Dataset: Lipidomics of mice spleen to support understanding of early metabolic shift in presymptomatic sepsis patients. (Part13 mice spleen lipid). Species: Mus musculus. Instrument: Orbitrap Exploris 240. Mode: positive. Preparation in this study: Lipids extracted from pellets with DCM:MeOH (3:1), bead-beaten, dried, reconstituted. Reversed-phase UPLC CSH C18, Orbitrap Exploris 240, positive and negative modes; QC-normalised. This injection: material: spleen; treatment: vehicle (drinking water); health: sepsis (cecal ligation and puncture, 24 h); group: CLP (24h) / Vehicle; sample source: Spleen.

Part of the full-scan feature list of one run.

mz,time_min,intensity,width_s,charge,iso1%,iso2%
680.480,10.59,4.7e7,10,1,47,-
722.528,10.59,2.2e7,10,1,44,13
764.574,10.59,9.5e6,10,1,55,-
750.558,10.59,6.2e6,10,1,55,-
748.585,10.59,4.6e6,10,1,41,9
708.512,10.60,5.6e7,9,1,50,13
685.436,10.60,1.1e7,11,-,-,-
701.410,10.60,9.7e6,11,1,49,17
706.496,10.60,6.3e6,6,1,41,-
796.621,10.64,4.6e6,14,1,46,15
794.569,10.67,5.3e6,10,1,48,16
984.237,10.73,1.1e7,10,1,94,85
720.590,10.93,1.7e7,14,1,46,11
834.220,10.93,7.9e6,11,1,77,67
744.554,10.99,9.8e6,11,1,45,13
812.616,11.00,8.1e6,11,1,53,15
752.559,11.03,9.7e6,11,1,46,12
776.559,11.09,6.7e6,12,1,50,-
746.606,11.13,3.5e7,15,1,48,12
670.188,11.13,3.9e6,10,1,64,52
1044.204,11.21,5.7e6,26,1,95,91
834.220,11.43,3.2e7,11,1,80,68
796.622,11.56,4.2e6,15,-,-,-
1044.204,11.83,4.2e6,17,1,97,94
838.632,11.95,4.7e6,13,1,54,16
752.559,11.96,1.5e7,13,-,-,-
753.562,11.99,7.0e6,12,-,-,-
984.237,12.13,8.8e6,12,1,95,86
1012.268,12.15,4.2e6,10,1,92,92
762.601,12.19,1.7e7,14,1,46,13
1044.204,12.25,4.7e6,12,1,99,97
684.203,12.29,1.8e7,11,1,66,49
920.330,12.54,5.4e6,11,1,84,69
892.298,12.58,1.1e8,11,1,83,72
788.616,12.58,1.6e7,27,1,51,14
811.669,12.58,1.3e7,13,1,53,15
908.239,12.69,8.1e6,11,1,85,76
1012.268,12.77,5.2e6,12,1,95,87
1040.299,12.80,6.6e6,12,1,96,87
796.585,12.84,5.4e6,13,1,51,16
984.237,13.06,2.2e7,8,1,94,88
1012.268,13.08,5.7e6,8,1,92,86
667.177,13.15,1.4e7,4,1,65,43
774.253,13.16,4.4e7,4,1,68,57
757.227,13.16,1.1e7,4,1,68,54
1128.370,13.19,5.7e7,5,-,-,-
1093.236,13.19,7.3e6,4,1,84,82
355.070,13.19,6.5e6,4,1,23,-
1037.268,13.19,5.8e6,3,-,-,-
359.028,13.19,5.8e6,4,1,20,-
1073.504,13.19,3.7e6,3,-,-,-
1072.308,13.20,1.3e9,4,1,102,99
1129.371,13.20,6.8e7,5,1,93,59
1100.337,13.20,3.0e7,5,1,101,99
202.078,13.20,2.0e7,5,1,12,-
1114.350,13.20,1.7e7,5,1,95,89
1073.187,13.20,9.2e6,4,1,82,63
1073.461,13.20,8.5e6,5,1,91,63
1038.268,13.20,6.5e6,3,1,62,-
1113.334,13.20,5.3e6,5,-,-,-
1099.319,13.20,5.2e6,3,-,-,-
203.086,13.20,4.8e6,5,-,-,-
299.062,13.20,4.0e6,5,1,20,-
268.978,13.20,3.8e6,4,-,-,-
1136.253,13.21,4.1e6,9,1,76,-
984.237,13.22,4.0e7,8,1,88,84
1040.300,13.22,3.3e7,4,1,89,83
746.569,13.22,1.2e7,4,1,41,17
967.211,13.22,8.0e6,4,1,91,86
1013.268,13.22,6.8e6,5,1,80,45
1026.284,13.22,5.3e6,3,1,86,64
1029.284,13.22,3.6e6,4,1,36,-
848.272,13.23,8.7e7,3,1,80,66
1012.267,13.23,6.1e6,7,-,-,-
1059.256,13.23,4.3e6,7,1,74,56
624.236,13.24,4.2e6,4,1,51,35
774.254,13.30,7.1e6,4,1,74,62
813.684,13.31,4.0e6,4,1,51,15
989.238,13.31,4.0e6,9,1,41,-
536.613,13.32,5.5e6,4,1,42,-
908.239,13.37,8.3e6,3,1,85,75
1100.267,13.39,1.2e7,6,1,108,103
1044.204,13.40,2.2e7,5,1,99,94
1134.254,13.41,1.4e7,6,1,105,105
748.621,13.41,8.3e6,5,1,46,13
1072.234,13.41,5.1e6,6,1,98,88
758.222,13.41,3.9e6,4,1,72,52
780.590,13.42,1.1e7,4,1,50,14
1190.316,13.42,5.4e6,10,-,-,-
1087.251,13.42,3.9e6,6,1,88,-
744.206,13.43,1.0e7,4,1,72,53
924.270,13.44,8.5e6,4,1,87,80
1194.221,13.44,4.5e6,21,1,117,-
1040.299,13.49,2.3e7,4,1,96,88
1012.267,13.49,1.3e7,5,1,90,88
786.307,13.49,1.2e7,3,1,72,52
1026.284,13.49,8.3e6,4,1,99,94
990.183,13.49,5.7e6,4,-,-,-
984.237,13.50,7.4e7,3,1,93,88
991.187,13.50,6.1e6,4,1,60,38
1005.166,13.50,5.1e6,4,1,91,93
989.189,13.50,4.5e6,5,-,-,-
968.210,13.50,3.8e6,3,1,88,53
967.212,13.50,3.7e6,4,-,-,-
952.301,13.54,1.0e7,3,1,88,75
924.270,13.55,5.6e7,3,1,87,79
994.348,13.57,6.8e6,3,1,93,82
966.317,13.58,3.4e8,3,1,90,82
1022.380,13.58,1.3e7,3,1,89,83
1008.358,13.58,3.7e6,3,1,80,62
982.257,13.59,2.0e7,3,1,90,-
1038.319,13.59,4.9e6,3,1,98,-
892.298,13.60,4.2e6,3,1,91,67
813.684,13.61,1.2e8,5,1,53,15
1202.389,13.61,8.3e7,4,1,113,-
835.666,13.61,1.5e7,4,1,47,14
1147.159,13.61,9.3e6,3,1,80,65
1167.256,13.61,6.8e6,4,1,86,96
1113.284,13.61,6.4e6,2,1,23,-
780.590,13.61,6.1e6,4,1,42,-
299.062,13.61,4.6e6,3,-,-,-
203.086,13.61,3.9e6,3,-,-,-
359.028,13.61,3.8e6,5,1,36,24
1187.352,13.61,3.7e6,5,-,-,-
1146.327,13.62,1.1e9,4,1,111,-
1174.357,13.62,2.1e7,4,1,104,110
202.078,13.62,2.1e7,3,1,11,-
1188.369,13.62,1.4e7,4,1,117,89
1147.495,13.62,8.7e6,4,1,88,62
1112.287,13.62,4.1e6,3,-,-,-
1149.190,13.62,3.8e6,3,-,-,-
355.070,13.62,3.7e6,4,1,35,-
787.669,13.65,2.9e7,5,1,53,13
816.648,13.65,6.3e6,5,1,52,15
790.632,13.65,4.3e6,5,1,52,-
809.651,13.65,3.9e6,4,1,46,-
758.222,13.66,4.3e7,3,1,75,60
924.270,13.66,2.3e7,4,1,88,77
814.284,13.66,6.0e6,3,1,70,61
1134.254,13.67,1.6e7,5,1,106,105
1190.310,13.67,1.1e7,4,1,112,-
1160.003,13.67,7.9e6,3,1,81,35
586.541,13.67,5.9e6,3,1,42,7
607.470,13.67,4.8e6,3,1,45,14
591.496,13.68,1.8e7,3,1,38,8
551.503,13.68,5.4e6,3,1,37,11
663.454,13.68,3.7e6,61,1,47,-
684.240,13.69,8.3e6,3,1,58,48
742.281,13.70,9.0e6,4,1,68,49
1386.193,13.70,4.5e6,6,1,123,-
922.291,13.74,7.2e7,3,1,90,-
662.572,13.74,1.3e7,4,1,45,12
667.528,13.74,8.6e6,4,1,48,9
1352.206,13.74,8.4e6,3,1,121,-
1297.145,13.74,8.3e6,3,1,110,82
1296.143,13.74,6.3e6,3,-,-,-
683.501,13.74,4.2e6,4,1,46,16
924.271,13.78,5.6e7,3,1,89,74
980.333,13.78,6.5e6,3,1,90,77
952.301,13.78,5.3e6,6,-,-,-
953.302,13.78,5.2e6,4,1,93,49
1242.177,13.79,3.9e6,8,-,-,-
1058.255,13.81,4.4e6,5,1,101,97
1086.160,13.84,7.0e6,3,1,98,99
1264.206,13.84,5.6e6,4,1,105,104
1205.241,13.84,4.1e6,5,1,89,63
1176.210,13.85,2.9e7,5,1,111,-
1236.177,13.85,2.7e7,8,1,112,-
810.682,13.85,1.9e7,4,1,57,18
1292.239,13.85,1.6e7,4,1,119,-
1232.273,13.85,1.4e7,5,1,118,-
1074.288,13.85,1.3e7,4,1,101,99
832.664,13.85,1.3e7,4,1,57,16
815.700,13.85,8.9e6,5,1,52,14
1278.222,13.85,4.1e6,4,1,121,-
1131.350,13.85,3.6e6,4,-,-,-
784.666,13.88,6.2e6,3,1,50,13
806.648,13.88,4.2e6,4,1,51,18
1026.193,13.89,5.7e7,4,1,100,96
1082.254,13.89,4.8e6,3,1,96,95
646.613,13.91,1.8e7,4,1,44,12
668.595,13.91,1.0e7,3,1,45,11
719.702,13.91,5.1e6,4,1,50,-
628.603,13.91,5.0e6,4,1,42,-
1074.287,13.93,1.4e7,5,1,106,97
1220.346,13.94,8.2e8,4,1,117,-
1277.409,13.94,9.4e7,3,1,96,70
1276.408,13.94,7.3e7,4,-,-,-
202.078,13.94,1.8e7,5,1,11,-
1248.374,13.94,1.7e7,4,1,113,107
1262.385,13.94,1.2e7,4,1,106,99
1243.273,13.94,7.8e6,3,1,66,48
1130.349,13.94,7.7e6,4,1,113,-
1222.158,13.94,6.6e6,5,1,78,47
1241.274,13.94,5.9e6,3,1,106,-
1172.305,13.94,4.9e6,3,1,102,88
1116.243,13.94,4.8e6,3,-,-,-
1261.373,13.94,4.1e6,4,-,-,-
203.086,13.94,3.6e6,4,-,-,-
1190.315,13.95,1.2e7,5,1,92,102
1134.254,13.95,8.7e6,5,1,94,92
1117.243,13.95,5.9e6,3,1,84,74
801.684,13.96,5.6e6,5,1,41,-
1040.336,13.98,2.7e8,3,1,97,94
1237.178,13.98,1.4e7,4,1,106,72
1096.399,13.98,1.2e7,3,1,103,84
1292.239,13.98,1.2e7,3,1,123,-
1236.176,13.98,1.0e7,4,-,-,-
737.546,13.98,9.9e6,63,-,-,-
818.225,13.98,7.6e6,3,1,70,63
1068.366,13.98,4.1e6,3,1,106,90
1056.276,13.99,1.2e7,3,1,102,100
860.326,14.02,1.1e7,3,1,83,67
1232.273,14.03,2.2e7,4,-,-,-
1176.210,14.04,8.2e7,4,1,108,-
1233.273,14.04,2.7e7,4,1,99,68
1132.349,14.04,7.8e6,5,-,-,-
1204.239,14.04,5.6e6,5,1,105,101
1218.256,14.04,4.8e6,4,1,104,105
1074.287,14.05,1.5e7,5,1,99,93
1116.243,14.12,6.2e7,3,1,108,110
1172.306,14.12,1.3e7,3,1,106,-
1144.273,14.12,4.7e6,3,1,98,104
1326.229,14.13,9.0e6,11,1,122,-
1206.301,14.13,5.1e6,3,1,113,-
996.310,14.14,4.0e7,4,1,94,88
1176.210,14.16,5.4e7,3,1,113,-
1232.273,14.16,2.0e7,4,1,114,-
832.241,14.18,2.4e7,3,1,82,67
736.543,14.18,2.0e7,61,-,-,-
966.226,14.19,2.7e7,3,1,85,81
816.299,14.19,5.3e6,3,-,-,-
817.301,14.19,4.8e6,3,1,73,39
1294.365,14.21,6.3e8,3,1,120,-
1350.427,14.21,6.3e7,3,1,129,-
1322.397,14.21,1.3e7,3,1,125,-
202.078,14.21,1.1e7,4,1,12,-
1336.402,14.21,9.9e6,5,1,123,-
1296.203,14.21,5.1e6,3,1,75,35
1294.566,14.21,4.4e6,3,1,99,-
1294.164,14.21,4.3e6,3,1,107,-
1315.294,14.21,4.1e6,3,1,122,-
815.700,14.23,1.9e7,5,1,51,16
619.527,14.27,2.5e7,4,1,41,9
614.572,14.27,1.9e7,3,1,39,9
1216.065,14.27,1.5e7,3,1,79,34
579.535,14.27,7.4e6,3,1,42,11
635.501,14.27,7.4e6,5,1,41,13
647.459,14.28,2.6e7,4,1,46,11
1057.276,14.30,1.7e7,4,1,93,59
1056.275,14.30,1.6e7,5,-,-,-
1114.355,14.31,1.9e8,4,1,106,103
1170.417,14.31,1.4e7,3,1,104,97
1142.384,14.31,3.7e6,4,1,101,105
1130.295,14.33,6.9e6,3,1,103,110
648.629,14.39,3.3e7,4,1,45,10
670.611,14.39,2.0e7,4,1,46,11
721.718,14.39,9.6e6,4,1,54,14
630.618,14.39,9.0e6,4,1,48,11
622.614,14.41,4.4e6,4,1,44,10
934.345,14.42,9.1e6,3,1,83,73
812.697,14.42,6.2e6,4,1,53,17
834.679,14.42,4.8e6,4,1,54,15
1266.261,14.43,9.9e6,14,1,117,-
1206.293,14.43,5.8e6,5,1,113,-
1382.290,14.44,4.5e6,26,1,124,-
906.259,14.44,4.1e6,4,1,77,66
1056.276,14.45,1.1e7,5,1,101,99
1368.384,14.46,3.9e8,4,1,130,-
1424.445,14.46,4.8e7,3,1,134,-
1070.328,14.46,2.3e7,4,1,99,92
1396.411,14.46,8.0e6,4,1,129,-
1410.422,14.46,6.5e6,4,1,132,-
1390.311,14.46,4.0e6,3,1,122,94
1369.165,14.46,3.9e6,3,1,93,89
202.078,14.47,5.7e6,4,1,12,-
1385.288,14.47,4.6e6,26,1,69,36
906.259,14.56,1.3e7,3,1,90,73
1322.322,14.58,4.7e6,18,1,111,-
890.319,14.59,4.1e6,4,1,90,82
1188.373,14.60,1.3e8,3,1,112,-
1244.436,14.60,1.1e7,3,1,114,-
1206.299,14.63,8.0e6,5,1,90,85
1205.314,14.63,4.2e6,3,-,-,-
1442.403,14.68,2.1e8,3,1,136,-
1498.465,14.68,8.8e6,5,1,125,-
1470.430,14.68,6.3e6,3,1,128,-
1144.347,14.75,1.2e7,4,1,112,108
1008.364,14.76,6.4e6,3,1,91,87
647.559,14.78,1.4e7,4,1,43,11
642.603,14.78,1.1e7,3,1,44,10
1272.128,14.78,4.6e6,3,1,83,40
663.533,14.78,4.6e6,5,1,46,15
1458.232,14.80,3.6e6,11,-,-,-
1206.292,14.83,5.4e6,5,1,108,-
1262.393,14.86,8.6e7,3,1,123,-
1318.455,14.86,8.2e6,4,1,131,-
1459.232,14.87,5.3e6,11,1,117,99
980.278,14.89,6.8e6,3,1,97,87
650.645,14.91,4.0e6,4,1,45,11
772.685,14.95,1.7e7,13,1,52,17
699.596,14.95,1.6e7,7,1,48,13
721.578,14.95,9.2e6,9,1,48,13
1308.216,14.95,7.4e6,5,1,128,-
1218.366,15.00,6.7e6,3,1,116,-
1082.383,15.05,4.8e6,4,1,103,93
1336.411,15.08,5.7e7,3,1,128,-
1392.474,15.08,7.5e6,3,1,132,-
812.655,15.09,4.5e7,4,1,60,18
817.610,15.09,1.4e7,5,1,59,19
833.584,15.09,5.7e6,5,1,57,21
795.629,15.09,4.5e6,4,1,54,19
868.718,15.10,6.7e6,5,1,74,26
854.703,15.10,5.6e6,5,1,59,19
840.686,15.10,5.6e6,4,1,60,19
1054.297,15.18,4.7e6,3,1,101,96
1467.006,15.22,6.6e6,3,1,91,47
1292.385,15.22,3.7e6,4,1,122,-
1410.430,15.29,3.5e7,3,1,135,-
1467.494,15.29,7.1e6,3,1,118,92
1466.493,15.29,4.8e6,4,-,-,-
1156.402,15.31,3.7e6,3,1,107,102
1469.022,15.46,3.8e6,5,1,90,43
1484.449,15.48,1.7e7,4,1,142,-
915.265,15.58,6.5e6,3,2,174,-
880.718,15.70,7.7e6,4,1,64,22
952.275,15.73,7.3e6,3,2,182,-
989.284,15.88,6.8e6,3,2,193,-
700.628,15.92,6.9e6,10,1,47,14
756.690,15.92,5.7e6,8,1,50,16
705.583,15.92,5.2e6,10,1,51,14
1026.293,16.01,5.5e6,3,2,198,-
846.755,16.12,4.2e6,5,1,59,23
1063.303,16.13,4.3e6,4,2,196,-
872.770,16.17,7.8e6,5,1,63,22
898.786,16.18,8.1e6,4,1,66,29
903.741,16.18,3.7e6,4,1,64,21
1100.813,16.26,5.9e6,3,2,152,-
834.754,16.37,1.5e7,4,1,55,17
871.846,16.37,7.3e6,4,1,61,18
850.728,16.37,5.9e6,5,1,60,21
1137.821,16.37,4.9e6,3,2,158,-
857.830,16.37,4.9e6,3,1,55,17
829.798,16.38,4.1e7,4,1,55,17
885.861,16.38,1.6e7,4,1,58,19
848.770,16.42,8.5e6,5,1,59,20
904.832,16.42,4.1e6,4,1,59,19
874.786,16.43,2.1e7,4,1,58,22
900.801,16.43,1.6e7,4,1,64,-
930.848,16.43,9.3e6,4,1,66,23
879.741,16.43,6.9e6,4,1,61,19
956.864,16.43,5.6e6,5,1,72,28
895.715,16.43,3.6e6,4,1,58,23
916.833,16.43,3.6e6,4,1,58,23
905.757,16.44,5.4e6,4,1,58,20
876.801,16.69,1.1e7,4,1,59,28
932.864,16.69,5.9e6,4,1,57,21
850.786,16.69,5.8e6,4,1,54,23
881.757,16.69,4.2e6,5,1,64,21
902.817,16.70,9.4e6,5,1,64,-
958.880,16.70,4.5e6,5,1,66,28
907.772,16.70,3.6e6,5,1,62,21
369.352,16.87,5.6e6,3,1,30,4
1338.277,16.87,3.9e6,5,1,93,45
1333.322,16.88,6.9e6,3,1,96,47
388.394,20.99,5.7e6,4,1,29,4
